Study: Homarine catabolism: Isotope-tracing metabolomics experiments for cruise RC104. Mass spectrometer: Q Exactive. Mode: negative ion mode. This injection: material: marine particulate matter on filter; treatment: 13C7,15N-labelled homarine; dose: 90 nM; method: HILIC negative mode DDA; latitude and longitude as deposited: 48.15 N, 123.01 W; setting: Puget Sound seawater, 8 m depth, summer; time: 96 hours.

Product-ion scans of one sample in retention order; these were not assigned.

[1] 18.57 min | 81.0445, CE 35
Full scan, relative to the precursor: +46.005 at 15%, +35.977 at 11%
81.045:100
78.958:1
65.013:18
64.018:4

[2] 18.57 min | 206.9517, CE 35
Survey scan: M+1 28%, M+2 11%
206.952:100
188.941:1
132.983:6
74.993:1

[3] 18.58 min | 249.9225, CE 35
244.248:18
236.922:73
223.932:21
192.133:18
110.016:16
78.908:16
74.993:100
63.960:14
63.954:15
53.987:19

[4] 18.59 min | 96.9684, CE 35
79.956:7
78.958:100

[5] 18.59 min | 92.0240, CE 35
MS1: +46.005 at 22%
92.024:59
65.013:100
50.002:5

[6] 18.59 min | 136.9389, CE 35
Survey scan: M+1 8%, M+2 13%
136.939:100
93.033:3
81.044:2
78.958:36

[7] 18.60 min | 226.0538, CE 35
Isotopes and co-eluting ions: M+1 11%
226.054:59
156.012:100
141.001:27
92.049:9
74.993:6
57.033:97

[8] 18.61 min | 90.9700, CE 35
90.970:100
74.990:9
72.911:1
59.966:1
54.923:1
50.992:1
50.002:3

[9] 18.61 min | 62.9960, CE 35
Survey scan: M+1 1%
62.996:100
60.992:1

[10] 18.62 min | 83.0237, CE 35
83.024:100
65.997:1
65.013:1

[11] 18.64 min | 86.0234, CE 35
86.023:100
75.845:7
75.432:6
74.143:6
72.490:7
60.425:6
57.962:6
54.450:6
52.576:6
52.199:5
50.489:6

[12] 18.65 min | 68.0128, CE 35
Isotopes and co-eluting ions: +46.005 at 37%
68.013:100
65.997:3
50.002:39

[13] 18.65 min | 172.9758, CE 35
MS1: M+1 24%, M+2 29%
172.976:85
154.959:19
154.947:12
146.035:5
132.983:100
132.056:8
90.970:19
74.993:48

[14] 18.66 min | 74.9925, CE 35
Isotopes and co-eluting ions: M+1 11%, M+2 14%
74.993:100
59.966:1

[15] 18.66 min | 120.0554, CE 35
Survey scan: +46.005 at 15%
120.056:100
94.992:7
93.008:2
79.029:3
76.911:1
65.997:1
65.013:5

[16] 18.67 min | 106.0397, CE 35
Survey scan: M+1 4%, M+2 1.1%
106.040:100
79.029:1
65.013:14
64.018:10

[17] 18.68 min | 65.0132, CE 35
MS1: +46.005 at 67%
65.013:100
64.969:1
64.005:2

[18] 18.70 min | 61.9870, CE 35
61.995:41
61.987:100
60.992:1

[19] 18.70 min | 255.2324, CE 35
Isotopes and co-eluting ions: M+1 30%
255.233:100
250.939:1
241.935:1
241.923:4
241.911:1
228.933:2
228.089:1
215.943:2
214.933:1
207.948:1
202.953:1
194.958:1
188.954:1
174.940:1
172.976:1
149.962:1
148.961:1
74.993:3

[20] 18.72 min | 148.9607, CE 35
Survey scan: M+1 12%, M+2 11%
148.961:100
106.040:2
74.993:55

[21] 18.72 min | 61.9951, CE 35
61.995:39
61.987:100
60.992:1

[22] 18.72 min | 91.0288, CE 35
91.029:100
74.990:48
73.069:3
64.018:4
60.955:3
59.966:6
50.002:25

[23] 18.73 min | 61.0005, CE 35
60.992:100

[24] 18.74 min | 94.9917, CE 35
94.992:29
76.969:100

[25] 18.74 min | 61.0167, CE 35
60.992:100

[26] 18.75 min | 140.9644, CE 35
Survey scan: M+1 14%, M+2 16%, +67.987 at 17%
74.993:100
63.961:5

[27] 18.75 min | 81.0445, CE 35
81.045:100
65.013:14
64.018:4
60.976:1

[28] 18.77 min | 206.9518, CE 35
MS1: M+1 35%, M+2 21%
206.952:100
148.961:1
132.983:7
126.904:1
74.992:1

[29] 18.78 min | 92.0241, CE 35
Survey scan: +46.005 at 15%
92.024:62
65.013:100
50.002:7

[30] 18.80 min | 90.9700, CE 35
90.970:100
74.990:9
69.881:1
64.918:1
59.966:1
50.002:3
